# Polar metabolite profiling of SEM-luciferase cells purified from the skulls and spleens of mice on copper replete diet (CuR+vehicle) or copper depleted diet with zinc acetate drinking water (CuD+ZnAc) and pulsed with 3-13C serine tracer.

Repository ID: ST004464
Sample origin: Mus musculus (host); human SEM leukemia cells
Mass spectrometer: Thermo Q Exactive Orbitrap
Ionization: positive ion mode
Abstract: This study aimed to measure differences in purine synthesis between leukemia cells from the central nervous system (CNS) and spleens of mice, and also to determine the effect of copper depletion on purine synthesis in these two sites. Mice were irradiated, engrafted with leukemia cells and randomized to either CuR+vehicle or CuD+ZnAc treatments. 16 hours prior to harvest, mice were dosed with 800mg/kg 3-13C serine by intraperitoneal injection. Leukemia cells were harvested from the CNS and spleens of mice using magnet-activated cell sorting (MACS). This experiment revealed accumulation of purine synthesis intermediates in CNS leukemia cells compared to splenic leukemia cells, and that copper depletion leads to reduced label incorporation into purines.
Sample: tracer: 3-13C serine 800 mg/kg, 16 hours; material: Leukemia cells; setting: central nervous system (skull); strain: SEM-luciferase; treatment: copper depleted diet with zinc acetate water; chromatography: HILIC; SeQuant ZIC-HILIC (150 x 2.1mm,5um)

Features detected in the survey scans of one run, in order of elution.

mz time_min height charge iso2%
205.116 10.77 2.1e5 - -
491.003 10.77 1.8e5 - -
484.100 10.77 1.6e5 - -
449.993 10.77 1.5e5 - -
247.088 10.77 1.3e5 - -
321.079 10.77 1.1e5 - -
333.072 10.77 1.0e5 - -
470.085 10.77 8.9e4 - -
537.004 10.77 8.8e4 - -
125.107 10.77 7.4e4 - -
356.152 10.77 7.4e4 - -
216.156 10.77 7.1e4 - -
432.362 10.79 1.3e5 - -
413.984 10.79 9.3e4 - -
210.074 10.79 8.9e4 - -
415.251 10.79 8.8e4 - -
249.066 10.79 8.3e4 - -
163.111 10.79 7.5e4 - -
153.090 10.79 7.1e4 - -
377.307 10.79 6.4e4 - -
213.085 10.79 6.2e4 - -
386.074 10.81 1.8e5 - -
370.313 10.81 9.3e4 - -
375.096 10.83 5.8e5 1 -
243.044 10.83 1.2e5 - -
240.191 10.83 8.6e4 - -
206.053 10.83 8.1e4 - -
124.075 10.83 6.4e4 - -
360.097 10.85 5.2e5 - -
301.042 10.85 6.6e4 - -
744.049 10.87 9.6e4 - -
365.050 10.89 5.6e5 - -
307.054 10.89 3.7e5 1 -
381.024 10.89 1.1e5 - -
118.090 10.89 1.0e5 - -
183.039 10.89 7.8e4 - -
118.081 10.91 1.0e5 - -
141.018 10.91 7.9e4 - -
142.158 10.91 7.3e4 - -
156.174 10.91 6.2e4 - -
